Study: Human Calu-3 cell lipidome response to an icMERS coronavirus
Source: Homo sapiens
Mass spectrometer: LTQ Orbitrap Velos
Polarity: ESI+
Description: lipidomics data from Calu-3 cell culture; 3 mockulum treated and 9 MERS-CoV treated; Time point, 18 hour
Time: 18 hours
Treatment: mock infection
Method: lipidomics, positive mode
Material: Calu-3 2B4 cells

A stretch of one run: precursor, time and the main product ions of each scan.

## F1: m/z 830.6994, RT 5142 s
<pre>
813.008	9
771.630	16
770.813	11
745.409	4
689.721	12
574.705	6
183.980	100
</pre>

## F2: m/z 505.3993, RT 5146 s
<pre>
497.937	5
497.192	61
488.355	39
487.521	100
481.359	5
478.503	7
477.042	4
470.766	5
464.294	7
462.809	6
460.364	8
448.517	14
447.399	14
446.242	16
445.349	36
444.400	6
431.525	12
426.008	5
424.097	5
423.279	11
418.354	6
417.419	11
411.312	11
403.273	5
377.319	5
359.362	4
353.251	6
329.297	10
315.242	5
303.357	7
267.327	8
249.255	6
244.189	5
218.250	5
163.203	5
123.027	5
</pre>

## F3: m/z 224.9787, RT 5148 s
<pre>
208.167	9
207.142	100
189.164	6
183.944	8
182.954	20
182.069	11
179.069	22
165.078	18
161.154	4
153.106	6
151.103	6
149.052	4
138.099	7
137.109	10
129.103	5
124.111	10
123.031	6
</pre>

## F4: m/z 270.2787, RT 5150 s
<pre>
253.245	81
252.214	100
235.134	16
234.152	7
229.193	14
228.212	27
224.038	6
213.137	4
212.176	14
211.040	11
210.194	22
197.249	11
189.032	16
187.992	20
187.074	15
185.051	15
182.164	7
174.190	6
157.085	8
154.191	4
152.094	7
137.005	9
136.135	7
130.166	6
</pre>

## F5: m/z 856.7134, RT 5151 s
<pre>
839.196	26
838.355	5
813.750	4
812.671	5
799.351	9
798.550	7
797.702	61
796.765	17
775.122	9
771.900	10
770.718	8
738.779	5
673.873	7
615.527	4
601.533	5
600.611	9
592.677	7
397.320	4
184.806	4
184.020	100
</pre>

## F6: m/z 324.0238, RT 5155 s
<pre>
307.247	15
306.326	69
295.285	8
288.173	5
282.175	6
278.104	12
268.200	4
266.968	10
266.027	26
264.972	87
263.972	100
262.272	5
251.173	4
242.089	4
239.086	7
236.168	6
230.171	5
212.266	4
211.056	7
209.091	7
180.091	6
162.010	5
123.148	4
</pre>

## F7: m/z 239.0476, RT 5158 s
<pre>
222.185	5
221.201	7
197.041	70
196.170	5
196.039	29
195.035	6
182.154	18
180.995	58
180.011	10
179.027	78
163.969	4
162.000	41
156.011	10
138.984	8
138.000	100
117.971	19
116.968	49
</pre>

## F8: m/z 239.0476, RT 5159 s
<pre>
221.231	46
197.051	48
196.078	18
195.143	6
182.047	10
181.059	5
179.879	4
178.959	100
133.097	10
</pre>

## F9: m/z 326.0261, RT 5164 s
<pre>
309.235	11
308.178	34
290.234	6
284.312	4
268.098	6
267.025	58
265.973	100
</pre>

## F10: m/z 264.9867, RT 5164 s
<pre>
264.987	83
247.242	7
224.979	25
223.978	78
222.977	100
221.993	6
</pre>

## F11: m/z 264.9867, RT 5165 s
<pre>
248.057	4
247.207	100
223.228	6
205.067	7
177.163	8
167.094	4
163.146	9
151.123	9
149.054	8
137.085	5
123.010	7
110.981	6
109.050	5
97.084	5
95.119	6
80.947	5
</pre>

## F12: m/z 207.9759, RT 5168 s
<pre>
207.976	100
166.086	2
151.122	1
129.160	1
</pre>

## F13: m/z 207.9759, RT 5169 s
<pre>
205.923	5
191.095	100
190.120	72
180.166	20
176.050	23
166.963	29
166.046	63
165.206	13
153.104	22
151.103	32
147.953	9
140.099	6
138.007	14
133.046	15
96.079	17
</pre>

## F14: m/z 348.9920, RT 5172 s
<pre>
340.312	10
332.106	8
331.230	100
321.227	14
318.333	6
313.258	6
308.140	6
307.245	11
306.222	14
303.131	13
302.327	7
291.096	21
289.257	28
288.281	5
287.344	4
269.123	6
267.077	20
266.204	9
261.281	7
259.262	5
249.199	5
247.104	5
245.230	4
239.069	6
235.282	13
211.214	10
209.144	7
199.162	8
195.158	12
193.172	9
186.903	8
177.082	6
163.046	5
</pre>

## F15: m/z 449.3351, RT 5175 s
<pre>
432.353	15
431.441	100
421.426	6
408.323	5
406.095	6
405.275	11
392.210	10
391.313	24
390.241	11
389.146	35
386.278	5
375.310	6
367.121	8
365.233	13
362.300	4
325.403	6
309.308	16
308.358	16
302.370	5
291.240	28
290.166	23
289.072	15
269.234	5
264.707	5
261.228	7
250.138	5
221.083	10
185.004	6
178.969	5
151.043	5
142.116	26
141.131	28
123.124	5
99.017	6
86.120	9
85.099	11
</pre>

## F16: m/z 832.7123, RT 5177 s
<pre>
815.693	7
814.996	7
772.703	8
747.911	5
356.024	7
355.094	16
184.872	7
183.999	100
</pre>

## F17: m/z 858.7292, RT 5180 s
<pre>
840.830	7
798.847	6
675.813	4
183.969	100
</pre>

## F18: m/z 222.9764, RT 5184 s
<pre>
209.012	8
207.018	11
206.158	6
205.098	100
195.211	13
187.169	15
181.985	21
181.166	19
177.132	15
167.135	8
166.105	6
165.122	7
163.094	30
154.117	6
149.138	9
147.165	6
137.055	5
125.059	8
112.977	4
110.996	6
109.082	6
</pre>

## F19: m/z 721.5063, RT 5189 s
<pre>
705.636	16
704.898	20
704.028	13
703.400	100
699.819	13
686.346	10
685.632	15
682.323	10
679.701	18
677.551	16
663.373	24
661.577	99
660.720	20
658.925	8
649.634	9
643.127	12
639.356	13
636.628	17
633.581	16
632.579	12
621.230	12
615.794	12
613.608	16
600.183	8
597.724	16
595.526	29
580.471	25
538.620	9
531.405	9
489.131	7
475.833	10
454.496	12
393.266	14
305.318	9
185.067	9
184.148	48
</pre>

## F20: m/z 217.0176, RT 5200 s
<pre>
200.017	9
199.104	75
189.207	7
186.164	9
176.190	12
175.133	18
173.953	7
173.100	100
161.028	9
158.924	6
158.063	25
157.061	91
155.003	76
140.134	7
130.043	5
115.037	5
108.979	6
59.068	11
</pre>

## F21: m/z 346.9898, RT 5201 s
<pre>
330.386	21
329.295	100
328.388	8
319.737	6
318.361	8
312.194	5
311.228	18
309.045	5
305.172	12
301.314	14
293.126	9
289.168	30
287.172	49
265.153	8
243.245	4
225.213	11
219.197	7
217.277	14
209.190	11
203.087	6
193.180	9
189.216	9
187.048	14
179.141	5
177.139	6
161.058	17
159.039	6
133.146	7
105.028	6
</pre>

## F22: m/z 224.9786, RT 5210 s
<pre>
208.073	30
207.135	100
197.244	9
195.796	5
189.164	10
184.073	7
180.077	6
179.131	28
168.196	17
167.083	6
165.890	5
165.004	12
161.139	9
141.863	5
123.077	7
111.086	5
</pre>

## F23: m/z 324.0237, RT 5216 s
<pre>
307.289	28
306.325	47
305.321	23
296.323	8
289.305	4
267.269	8
266.031	27
265.018	100
264.077	78
263.162	6
262.262	6
243.094	7
239.140	4
236.208	11
224.196	4
180.127	8
</pre>

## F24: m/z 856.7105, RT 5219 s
<pre>
840.655	9
839.739	10
838.733	17
798.798	10
797.737	79
796.831	25
771.887	9
770.632	4
769.791	6
752.817	5
686.645	6
673.721	5
628.865	5
609.673	4
600.599	23
599.644	8
574.562	6
551.497	5
417.685	4
281.103	4
184.003	100
</pre>

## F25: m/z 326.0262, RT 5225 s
<pre>
309.254	10
308.327	43
290.348	11
284.035	8
279.319	6
268.095	8
267.042	72
265.969	100
264.976	5
264.129	4
</pre>

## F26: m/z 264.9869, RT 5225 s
<pre>
264.987	84
247.242	8
224.979	24
223.978	75
222.977	100
221.992	6
</pre>

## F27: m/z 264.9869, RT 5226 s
<pre>
248.123	7
247.224	100
205.098	4
191.080	4
165.167	5
163.057	7
149.057	5
137.043	5
135.010	5
125.075	6
109.051	7
95.128	6
82.938	4
81.036	4
</pre>

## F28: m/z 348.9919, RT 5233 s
<pre>
347.193	8
344.325	6
332.302	12
331.265	100
321.289	5
313.378	6
307.134	6
306.265	6
305.283	8
291.158	17
290.199	12
289.143	63
287.182	5
273.095	8
267.124	5
247.066	10
246.058	6
233.150	8
225.173	5
220.953	5
219.172	10
209.100	4
203.213	7
157.140	7
149.059	7
137.121	5
</pre>

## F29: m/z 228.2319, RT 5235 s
<pre>
211.106	100
210.189	71
200.212	27
196.176	12
193.210	7
186.111	19
184.048	11
183.176	11
182.183	4
171.126	8
170.134	41
169.104	17
158.187	5
157.131	4
151.079	6
150.029	6
147.041	5
128.122	85
126.100	28
123.013	5
114.091	7
113.040	7
112.108	7
88.093	7
86.108	7
69.992	12
68.047	7
</pre>

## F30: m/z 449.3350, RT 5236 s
<pre>
440.159	9
434.294	5
432.374	26
431.455	100
409.017	5
407.311	9
406.200	7
405.399	9
403.434	5
393.377	5
392.240	10
391.119	22
390.234	8
389.305	31
386.060	7
376.345	6
368.217	7
367.132	12
365.067	15
353.159	4
345.278	7
309.211	16
308.178	8
307.192	4
306.188	5
293.144	7
291.205	33
290.296	32
279.199	6
231.182	5
205.215	5
179.108	5
143.030	9
142.116	24
141.047	28
99.106	11
</pre>

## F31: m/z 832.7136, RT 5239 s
<pre>
815.744	6
814.648	7
773.796	9
535.598	4
356.107	6
355.131	17
281.101	6
184.013	100
</pre>

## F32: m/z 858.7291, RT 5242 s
<pre>
841.108	4
183.978	100
</pre>

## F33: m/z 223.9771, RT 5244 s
<pre>
208.105	6
207.222	23
206.120	100
205.196	14
196.074	20
191.961	10
189.235	7
183.026	11
182.096	40
181.052	7
179.103	7
178.125	5
177.015	8
168.075	10
167.034	6
166.189	13
165.126	7
163.886	78
152.109	9
149.013	7
148.061	41
142.864	4
140.052	6
137.989	13
125.108	4
124.134	32
116.056	4
110.057	29
100.055	6
98.050	15
</pre>

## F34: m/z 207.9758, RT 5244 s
<pre>
207.976	100
201.961	1
190.122	3
166.087	3
151.123	1
127.921	1
</pre>

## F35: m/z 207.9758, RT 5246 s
<pre>
194.091	15
191.100	85
190.187	77
180.077	10
177.095	12
175.098	33
173.085	43
167.043	62
166.140	100
165.161	24
164.178	42
163.117	14
151.163	26
147.958	64
110.075	7
109.085	20
108.009	5
103.991	11
95.034	13
84.010	13
</pre>

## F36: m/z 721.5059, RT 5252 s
<pre>
713.064	10
705.677	16
704.556	50
703.499	100
686.454	12
680.683	19
679.529	13
678.521	21
674.671	11
664.443	22
663.635	16
662.227	15
661.578	65
636.779	34
635.506	16
633.557	23
621.429	10
597.628	27
581.427	11
575.202	11
567.637	11
557.280	28
547.511	12
537.227	14
531.349	14
519.521	10
483.503	23
479.284	13
459.308	16
456.306	10
421.254	10
419.985	16
381.316	11
327.176	11
287.203	12
183.956	68
</pre>

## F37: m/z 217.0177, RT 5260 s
<pre>
217.018	100
199.096	1
188.999	1
181.998	1
174.970	1
173.081	9
173.051	1
161.097	1
158.947	2
157.935	5
157.097	2
155.070	12
129.054	1
114.897	1
111.043	3
110.016	1
97.000	1
</pre>

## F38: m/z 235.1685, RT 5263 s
<pre>
218.083	6
217.121	46
207.108	5
192.972	100
179.156	14
177.085	6
176.080	5
</pre>

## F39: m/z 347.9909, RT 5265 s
<pre>
331.162	27
330.217	100
325.166	4
320.262	4
312.222	10
306.994	9
306.177	7
305.038	10
303.192	6
302.285	12
289.988	5
289.198	8
288.208	25
277.045	8
276.268	5
265.865	7
263.002	10
259.171	5
249.265	8
245.767	7
243.060	11
207.116	6
192.926	6
186.930	4
180.006	5
178.228	4
177.153	5
175.934	6
86.095	9
</pre>

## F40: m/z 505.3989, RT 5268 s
<pre>
496.971	39
488.246	32
487.432	100
469.661	4
463.311	7
457.385	6
448.318	6
447.362	17
446.339	6
445.474	23
438.185	5
429.483	6
423.196	8
421.146	5
420.251	10
419.395	5
417.502	13
406.310	5
403.365	7
390.344	4
341.016	5
334.405	5
</pre>
